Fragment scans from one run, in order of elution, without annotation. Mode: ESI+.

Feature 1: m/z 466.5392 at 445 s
|m/z|RA [%]|
|-----|-----|
|466.5401|100|
|166.1298|11|
|99.0817|8|
|335.0998|8|
|223.0503|7|
|421.3444|7|
|283.0561|7|
|81.0698|7|
|288.0973|7|
|208.0318|6|
|430.3312|6|
|449.2074|6|
|140.9325|5|
|313.2739|5|
|347.2202|5|
|145.0453|5|
|447.2272|5|

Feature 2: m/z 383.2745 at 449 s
|m/z|RA [%]|
|-----|-----|
|383.2766|100|
|381.2887|10|
|338.3443|7|
|217.0497|6|
|157.0322|5|
|203.1235|5|
|235.8922|5|
|381.2556|5|
|324.2858|4|

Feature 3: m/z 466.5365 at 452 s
|m/z|RA [%]|
|-----|-----|
|449.1535|100|
|408.3542|92|
|225.0410|78|
|439.8281|67|
|385.8152|61|
|458.3214|58|
|297.0935|56|
|347.2174|56|
|375.0875|53|
|225.9664|50|
|357.0670|50|
|283.1750|47|
|423.2873|47|
|299.0783|44|
|301.0704|44|
|349.2000|44|

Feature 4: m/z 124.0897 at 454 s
|m/z|RA [%]|
|-----|-----|
|124.0862|100|
|83.0604|10|
|85.0686|9|

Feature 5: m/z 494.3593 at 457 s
|m/z|RA [%]|
|-----|-----|
|175.1312|100|
|267.1652|100|
|221.0826|89|
|239.1428|89|
|117.0905|86|
|242.2815|83|
|98.9879|77|
|435.3525|74|
|351.1250|69|
|494.3597|69|
|210.8842|66|
|250.1237|63|
|492.5563|60|
|296.0555|51|
|292.8088|49|
|467.1230|49|
|77.0444|46|
|82.9472|46|

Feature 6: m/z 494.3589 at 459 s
|m/z|RA [%]|
|-----|-----|
|175.1347|100|
|115.0239|54|
|285.1903|53|
|173.0199|43|
|377.3316|36|
|108.0857|35|
|98.9854|34|
|492.4026|31|
|479.3904|30|
|457.3715|28|
|247.0770|27|
|407.3647|27|
|273.2027|26|
|329.8181|24|
|489.1518|24|

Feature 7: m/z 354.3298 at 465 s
|m/z|RA [%]|
|-----|-----|
|331.2998|100|
|313.2913|24|
|332.3098|15|
|99.0615|14|
|333.2987|10|
|101.0402|10|
|349.3061|10|
|333.3381|9|
|77.0036|8|
|131.0862|8|
|75.0233|8|
|280.8394|8|
|338.3397|8|
|314.2899|8|
|87.0622|8|
|331.0112|8|
|295.2834|7|
|309.3383|7|

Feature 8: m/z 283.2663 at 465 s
|m/z|RA [%]|
|-----|-----|
|95.0839|100|
|249.9161|74|
|199.1629|56|
|100.1077|54|
|123.1173|51|
|148.1085|51|
|243.2682|47|
|113.0961|42|
|135.1179|33|
|259.8985|30|
|247.2373|28|

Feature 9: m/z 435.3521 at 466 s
|m/z|RA [%]|
|-----|-----|
|98.9845|100|
|116.9941|19|
|267.1755|9|
|411.2757|5|
|433.2959|5|
|213.0013|4|

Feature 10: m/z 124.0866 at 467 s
|m/z|RA [%]|
|-----|-----|
|124.0882|100|
|107.0530|10|

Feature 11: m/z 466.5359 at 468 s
|m/z|RA [%]|
|-----|-----|
|466.5390|100|
|126.0224|15|
|195.0632|10|
|211.1759|9|
|226.0418|8|
|220.9887|7|
|341.2943|7|
|384.7450|7|
|425.2125|7|
|275.1183|6|
|289.1270|6|
|448.1945|5|

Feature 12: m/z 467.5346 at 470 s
|m/z|RA [%]|
|-----|-----|
|226.0470|100|
|465.2960|88|
|118.0702|85|
|407.2468|85|
|238.9780|79|
|83.0839|74|
|94.0731|68|
|239.1371|65|
|335.2722|62|
|81.0695|59|
|145.1020|59|
|117.0884|56|
|125.9460|56|
|464.2792|56|
|360.2624|53|
|126.0115|50|
|189.1650|50|
|372.2145|50|

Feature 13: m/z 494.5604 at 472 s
|m/z|RA [%]|
|-----|-----|
|267.1749|100|
|492.5555|65|
|228.1933|60|
|288.0537|60|
|381.1535|53|
|98.9822|50|
|271.2039|48|
|184.1313|45|
|360.3172|45|

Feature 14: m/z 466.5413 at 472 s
|m/z|RA [%]|
|-----|-----|
|466.5373|100|
|208.0623|9|
|224.0617|7|
|447.2519|7|
|268.9802|6|
|167.0536|6|
|184.1346|6|
|431.0838|6|
|165.1302|5|
|85.0998|5|
|89.0571|5|
|205.1579|5|
|126.0202|5|
|177.1100|5|
|242.2768|5|
|284.8029|5|
|297.2440|4|
|449.3472|4|

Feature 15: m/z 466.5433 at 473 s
|m/z|RA [%]|
|-----|-----|
|126.0213|100|
|342.2927|100|
|311.1595|91|
|246.1942|82|
|441.8589|71|
|139.0807|68|
|385.2990|68|
|464.3763|68|
|81.0671|65|
|147.1196|62|
|333.1672|59|
|341.2769|59|
|356.1874|59|
|464.3053|59|
|383.2503|53|
|286.0120|50|
|187.1631|47|
|233.2286|47|

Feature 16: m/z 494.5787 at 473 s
|m/z|RA [%]|
|-----|-----|
|492.5516|100|
|177.1136|82|
|99.1177|76|
|267.1926|61|
|491.4048|61|
|133.0922|53|
|233.9829|53|
|267.1593|45|
|435.3691|45|
|99.0795|39|
|98.9853|35|
|379.1985|33|

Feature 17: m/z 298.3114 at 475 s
|m/z|RA [%]|
|-----|-----|
|298.3126|100|
|125.0962|11|
|80.0501|9|
|235.8709|6|
|239.2407|5|
|253.2534|5|

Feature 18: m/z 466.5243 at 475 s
|m/z|RA [%]|
|-----|-----|
|464.5177|100|
|122.9527|90|
|227.2046|80|
|95.0840|75|
|108.0871|70|
|155.0085|70|
|214.2465|68|
|357.0917|65|
|464.0127|62|
|347.1802|60|
|464.3900|57|
|300.0685|53|
|313.8112|53|
|299.0576|50|
|372.2234|45|

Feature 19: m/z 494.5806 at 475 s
|m/z|RA [%]|
|-----|-----|
|321.3356|100|
|436.3760|100|
|492.5388|93|
|481.3120|75|
|131.0707|71|
|187.8684|61|
|453.1478|61|

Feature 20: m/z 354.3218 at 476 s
|m/z|RA [%]|
|-----|-----|
|331.3019|100|
|354.3175|44|
|313.2914|24|
|338.3404|11|
|349.3221|11|
|331.2688|11|
|311.2749|9|
|83.0870|9|
|147.0816|8|
|85.0443|8|
|277.8154|7|
|95.0111|7|
|159.1255|7|
|89.0414|7|
|177.1673|7|
|332.3164|6|
|113.0780|6|
|314.2977|6|

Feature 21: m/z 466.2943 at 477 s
|m/z|RA [%]|
|-----|-----|
|299.0629|100|
|463.4967|89|
|431.3152|86|
|447.1076|75|
|464.1503|75|
|208.0734|72|
|155.1054|58|
|163.1462|53|
|224.0653|53|
|264.8641|50|
|220.1789|47|
|463.2809|47|
|423.3300|44|

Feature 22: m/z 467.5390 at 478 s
|m/z|RA [%]|
|-----|-----|
|467.5448|100|
|408.8392|39|
|109.1019|18|
|126.0212|16|
|206.9393|16|
|447.2286|14|
|83.0827|13|
|465.3152|12|
|168.0615|11|
|191.1465|11|
|290.2924|8|
|189.9294|8|

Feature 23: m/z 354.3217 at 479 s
|m/z|RA [%]|
|-----|-----|
|331.3025|100|
|354.3186|80|
|313.2885|34|
|349.3083|24|
|147.0821|19|
|332.3037|18|
|313.3178|14|
|95.0875|12|
|251.1533|11|
|140.9581|9|
|333.3016|9|
|95.0150|9|
|79.0205|9|
|81.0696|9|
|331.2459|9|
|99.0623|8|
|153.1485|8|
|352.3198|8|

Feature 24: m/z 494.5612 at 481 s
|m/z|RA [%]|
|-----|-----|
|494.5667|100|
|98.9840|11|
|443.1589|10|
|139.0485|8|
|453.0161|7|
|297.2739|6|
|313.3076|5|
|270.3195|5|
|283.1813|5|
|242.1812|5|
|437.1910|4|

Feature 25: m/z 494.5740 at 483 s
|m/z|RA [%]|
|-----|-----|
|98.9830|100|
|258.2743|56|
|75.0330|53|
|117.0531|43|
|181.1582|37|
|281.0445|37|
|90.0667|33|
|411.0830|33|
|117.0938|29|
|492.7136|29|
|493.0043|29|
|464.4089|27|
|339.3032|25|
|249.8796|24|
|478.3849|24|
|492.5394|23|
|271.0714|21|

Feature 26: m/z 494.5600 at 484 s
|m/z|RA [%]|
|-----|-----|
|494.5670|100|
|267.1731|10|
|492.5444|7|
|422.4023|6|
|435.3625|6|
|293.8016|5|
|163.1452|5|
|185.8767|4|
|98.9833|4|
|456.2892|4|
|183.1181|3|
|447.2832|3|
|134.0573|3|
|477.8115|3|
|107.0547|3|
|367.7267|3|

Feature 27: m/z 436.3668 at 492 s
|m/z|RA [%]|
|-----|-----|
|98.9833|100|
|116.9960|6|
|267.1667|5|

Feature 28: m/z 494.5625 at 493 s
|m/z|RA [%]|
|-----|-----|
|494.5693|100|
|98.9797|6|
|254.9898|5|
|310.2541|5|
|437.3206|5|
|248.0042|4|
|466.3772|4|
|268.9883|4|
|188.0314|4|
|281.2268|4|
|107.0706|4|
|215.1626|4|
|392.3877|4|
|395.3348|4|
|89.0562|3|
|354.3260|3|

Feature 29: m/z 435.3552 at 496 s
|m/z|RA [%]|
|-----|-----|
|98.9836|100|
|116.9931|17|
|267.1672|11|

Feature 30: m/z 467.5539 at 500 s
|m/z|RA [%]|
|-----|-----|
|270.3110|100|
|194.0446|94|
|198.2372|94|
|239.1421|84|
|126.0228|81|
|205.1972|78|
|345.1840|78|
|112.0822|75|
|221.9481|72|
|417.1346|72|
|464.2370|72|
|276.1295|66|
|421.3641|66|
|269.0056|63|
|311.1584|63|
|455.3805|63|
|465.5282|53|
|240.8879|50|

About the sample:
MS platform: maXis
Study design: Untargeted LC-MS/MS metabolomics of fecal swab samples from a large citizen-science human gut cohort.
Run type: blank
Dataset: AmericanGut3K dataset
MassIVE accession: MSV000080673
